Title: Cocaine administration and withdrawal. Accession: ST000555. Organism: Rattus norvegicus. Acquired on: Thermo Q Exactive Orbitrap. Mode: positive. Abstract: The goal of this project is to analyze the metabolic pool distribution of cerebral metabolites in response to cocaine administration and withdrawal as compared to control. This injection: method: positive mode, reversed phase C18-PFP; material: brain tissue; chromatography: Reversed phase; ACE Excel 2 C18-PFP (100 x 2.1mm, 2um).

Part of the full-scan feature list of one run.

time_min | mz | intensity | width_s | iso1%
2.73 | 765.3 | 3.7e4 | 3 | -
2.73 | 679.6 | 3.5e4 | 2 | -
2.73 | 371.2 | 3.4e4 | 3 | -
2.73 | 415.6 | 2.9e4 | 3 | -
2.73 | 308.2 | 2.9e4 | 4 | -
2.73 | 898.7 | 2.8e4 | 6 | -
2.74 | 700.9 | 9.7e4 | 2 | -
2.74 | 243.2 | 9.0e4 | 4 | -
2.74 | 722.6 | 7.2e4 | 3 | 51
2.74 | 369.9 | 6.6e4 | 2 | -
2.74 | 593.9 | 6.3e4 | 4 | -
2.74 | 994.8 | 6.1e4 | 2 | -
2.74 | 721.7 | 4.7e4 | 4 | -
2.74 | 825.7 | 3.6e4 | 3 | -
2.74 | 471.2 | 3.5e4 | 2 | -
2.74 | 883.3 | 3.4e4 | 3 | -
2.74 | 903.4 | 2.9e4 | 4 | -
2.74 | 973.3 | 2.8e4 | 4 | -
2.74 | 336.0 | 2.6e4 | 5 | -
2.74 | 705.0 | 1.1e5 | 2 | -
2.74 | 156.2 | 7.8e4 | 2 | -
2.74 | 347.3 | 5.7e4 | 3 | -
2.74 | 593.4 | 5.7e4 | 3 | -
2.74 | 367.1 | 5.7e4 | 2 | -
2.74 | 350.0 | 5.3e4 | 3 | -
2.74 | 560.1 | 5.3e4 | 7 | 27
2.74 | 704.2 | 5.1e4 | 3 | -
2.74 | 857.8 | 4.9e4 | 3 | -
2.74 | 384.2 | 4.8e4 | 4 | -
2.74 | 737.0 | 4.6e4 | 2 | 37
2.74 | 768.4 | 4.3e4 | 3 | -
2.74 | 666.3 | 4.3e4 | 4 | -
2.74 | 823.0 | 4.2e4 | 3 | -
2.74 | 856.6 | 4.1e4 | 3 | -
2.74 | 346.0 | 3.9e4 | 3 | -
2.74 | 313.0 | 3.9e4 | 3 | -
2.74 | 755.7 | 3.9e4 | 3 | -
2.74 | 855.7 | 3.8e4 | 2 | -
2.74 | 993.8 | 3.6e4 | 2 | -
2.74 | 580.4 | 3.2e4 | 3 | -
2.74 | 386.3 | 3.2e4 | 2 | -
2.74 | 948.9 | 2.9e4 | 3 | -
2.74 | 819.6 | 2.8e4 | 2 | -
2.74 | 271.4 | 2.8e4 | 2 | -
2.75 | 343.8 | 1.2e5 | 3 | -
2.75 | 231.3 | 9.8e4 | 2 | -
2.75 | 367.8 | 9.7e4 | 3 | -
2.75 | 347.9 | 8.0e4 | 3 | -
2.75 | 351.0 | 7.5e4 | 3 | 37
2.75 | 724.0 | 6.9e4 | 4 | -
2.75 | 466.2 | 6.8e4 | 3 | 37
2.75 | 345.1 | 6.2e4 | 2 | -
2.75 | 736.3 | 6.0e4 | 3 | -
2.75 | 260.0 | 5.5e4 | 3 | -
2.75 | 368.7 | 4.2e4 | 2 | -
2.75 | 921.8 | 4.2e4 | 1 | -
2.75 | 232.0 | 4.0e4 | 6 | -
2.75 | 330.8 | 3.8e4 | 3 | -
2.75 | 919.7 | 3.3e4 | 4 | -
2.75 | 319.0 | 3.1e4 | 3 | -
2.75 | 342.7 | 2.7e4 | 2 | -
2.76 | 438.1 | 9.8e4 | 3 | -
2.76 | 979.5 | 8.3e4 | 2 | -
2.76 | 658.0 | 5.3e4 | 6 | -
2.76 | 333.0 | 4.1e4 | 3 | -
2.76 | 666.8 | 3.5e4 | 3 | -
2.76 | 908.2 | 3.4e4 | 4 | -
2.76 | 940.6 | 3.4e4 | 2 | -
2.76 | 352.8 | 3.2e4 | 3 | -
2.76 | 314.0 | 3.2e4 | 3 | -
2.76 | 813.6 | 2.7e4 | 6 | -
2.76 | 716.2 | 1.2e5 | 2 | -
2.76 | 735.7 | 8.6e4 | 1 | -
2.76 | 954.5 | 7.3e4 | 1 | -
2.76 | 888.5 | 4.0e4 | 3 | -
2.76 | 762.2 | 3.1e4 | 5 | -
2.76 | 915.4 | 3.0e4 | 3 | -
2.77 | 573.2 | 1.1e5 | 2 | -
2.77 | 715.6 | 6.6e4 | 3 | -
2.77 | 824.9 | 6.0e4 | 4 | -
2.77 | 866.2 | 3.9e4 | 3 | -
2.77 | 692.0 | 3.2e4 | 2 | -
2.77 | 907.0 | 2.9e4 | 4 | -
2.77 | 987.6 | 2.8e4 | 2 | -
2.77 | 693.8 | 2.7e4 | 4 | -
2.77 | 759.6 | 2.6e4 | 3 | -
2.78 | 989.7 | 5.9e4 | 6 | -
2.78 | 662.0 | 5.9e4 | 3 | -
2.78 | 407.3 | 4.7e4 | 4 | 34
2.78 | 896.0 | 4.7e4 | 2 | -
2.78 | 837.2 | 4.5e4 | 3 | -
2.78 | 814.8 | 4.2e4 | 2 | -
2.78 | 527.4 | 4.1e4 | 4 | -
2.78 | 691.0 | 3.2e4 | 8 | -
2.78 | 687.7 | 2.9e4 | 6 | -
2.78 | 677.8 | 2.7e4 | 3 | -
2.78 | 349.1 | 2.7e4 | 4 | -
2.78 | 618.4 | 1.2e5 | 3 | -
2.78 | 824.2 | 1.0e5 | 2 | -
2.78 | 697.0 | 5.1e4 | 2 | -
2.78 | 556.2 | 3.8e4 | 3 | -
2.78 | 553.2 | 2.9e4 | 2 | -
2.78 | 998.5 | 2.8e4 | 2 | -
2.78 | 745.1 | 2.8e4 | 4 | -
2.79 | 990.4 | 6.5e4 | 4 | 20
2.79 | 618.0 | 6.3e4 | 3 | -
2.79 | 561.4 | 3.4e4 | 3 | -
2.79 | 678.7 | 3.2e4 | 4 | -
2.79 | 956.3 | 2.9e4 | 2 | -
2.79 | 473.2 | 2.9e4 | 5 | -
2.79 | 668.6 | 2.8e4 | 7 | -
2.80 | 373.1 | 5.4e4 | 3 | 40
2.80 | 574.8 | 5.1e4 | 6 | -
2.80 | 332.1 | 4.9e4 | 6 | -
2.80 | 537.1 | 3.9e4 | 7 | -
2.80 | 267.2 | 3.6e4 | 4 | -
2.80 | 765.8 | 3.4e4 | 4 | -
2.80 | 644.4 | 3.3e4 | 8 | -
2.80 | 607.8 | 3.0e4 | 5 | -
2.80 | 485.9 | 7.9e4 | 4 | -
2.80 | 301.3 | 6.9e4 | 3 | -
2.80 | 334.2 | 5.3e4 | 3 | -
2.80 | 240.2 | 4.3e4 | 2 | -
2.80 | 725.5 | 4.1e4 | 3 | -
2.80 | 963.7 | 3.2e4 | 2 | 90
2.80 | 832.7 | 2.7e4 | 2 | -
2.81 | 238.2 | 1.1e5 | 2 | -
2.81 | 323.2 | 7.9e4 | 2 | 28
2.81 | 741.7 | 4.9e4 | 4 | -
2.81 | 619.2 | 4.9e4 | 3 | -
2.81 | 790.0 | 3.9e4 | 6 | -
2.81 | 985.8 | 3.6e4 | 2 | -
2.81 | 783.3 | 3.5e4 | 2 | -
2.81 | 697.5 | 3.4e4 | 4 | -
2.81 | 898.1 | 3.0e4 | 4 | -
2.81 | 523.1 | 3.0e4 | 5 | -
2.81 | 632.8 | 3.0e4 | 2 | -
2.81 | 796.3 | 2.8e4 | 4 | -
2.81 | 592.0 | 9.9e4 | 3 | -
2.81 | 429.1 | 9.7e4 | 4 | -
2.81 | 493.5 | 7.6e4 | 3 | -
2.81 | 161.1 | 6.9e4 | 3 | -
2.81 | 531.5 | 5.9e4 | 4 | -
2.81 | 435.2 | 5.5e4 | 3 | 27
2.81 | 619.8 | 4.5e4 | 4 | -
2.81 | 179.3 | 3.6e4 | 4 | -
2.81 | 510.8 | 3.4e4 | 4 | -
2.81 | 831.3 | 3.2e4 | 7 | -
2.81 | 630.4 | 2.7e4 | 2 | -
2.82 | 178.1 | 1.3e5 | 2 | -
2.82 | 845.8 | 8.3e4 | 2 | -
2.82 | 819.2 | 7.4e4 | 4 | 83
2.82 | 684.3 | 4.9e4 | 2 | -
2.82 | 371.1 | 4.7e4 | 3 | -
2.82 | 664.6 | 4.1e4 | 4 | -
2.82 | 695.0 | 3.8e4 | 3 | -
2.82 | 817.0 | 3.7e4 | 3 | -
2.82 | 321.4 | 3.6e4 | 4 | -
2.82 | 558.4 | 3.4e4 | 6 | -
2.82 | 734.9 | 3.2e4 | 2 | -
2.82 | 547.8 | 3.0e4 | 5 | -
2.82 | 460.1 | 2.8e4 | 4 | -
2.83 | 393.9 | 1.1e5 | 3 | -
2.83 | 739.7 | 8.3e4 | 4 | 75
2.83 | 647.4 | 6.0e4 | 4 | -
2.83 | 257.2 | 4.8e4 | 4 | -
2.83 | 818.9 | 4.5e4 | 3 | -
2.83 | 833.9 | 4.0e4 | 3 | -
2.83 | 573.1 | 3.7e4 | 6 | -
2.83 | 520.8 | 3.7e4 | 5 | -
2.83 | 459.1 | 3.6e4 | 3 | -
2.83 | 663.1 | 3.4e4 | 10 | -
2.83 | 882.5 | 3.4e4 | 3 | -
2.83 | 804.1 | 3.2e4 | 11 | -
2.83 | 907.5 | 3.2e4 | 9 | -
2.83 | 501.6 | 3.0e4 | 3 | -
2.83 | 829.3 | 2.8e4 | 8 | -
2.84 | 522.0 | 9.0e4 | 3 | -
2.84 | 982.8 | 8.6e4 | 4 | 44
2.84 | 95.8 | 8.5e4 | 5 | -
2.84 | 693.3 | 7.7e4 | 3 | -
2.84 | 750.7 | 6.5e4 | 2 | -
2.84 | 563.4 | 5.8e4 | 2 | 50
2.84 | 491.5 | 5.2e4 | 3 | -
2.84 | 869.3 | 4.8e4 | 4 | -
2.84 | 872.8 | 4.8e4 | 2 | 59
2.84 | 749.7 | 4.5e4 | 2 | -
2.84 | 980.9 | 4.3e4 | 6 | -
2.84 | 599.4 | 3.9e4 | 2 | -
2.84 | 681.1 | 3.4e4 | 5 | -
2.84 | 934.0 | 3.4e4 | 2 | -
2.84 | 732.9 | 3.3e4 | 3 | -
2.84 | 287.2 | 3.2e4 | 7 | -
2.84 | 229.1 | 3.0e4 | 4 | -
2.84 | 571.5 | 3.0e4 | 12 | -
2.84 | 213.1 | 2.7e4 | 9 | -
2.84 | 440.4 | 5.0e4 | 3 | -
2.84 | 750.2 | 4.7e4 | 6 | -
2.84 | 665.5 | 4.1e4 | 3 | -
2.84 | 430.3 | 4.0e4 | 3 | -
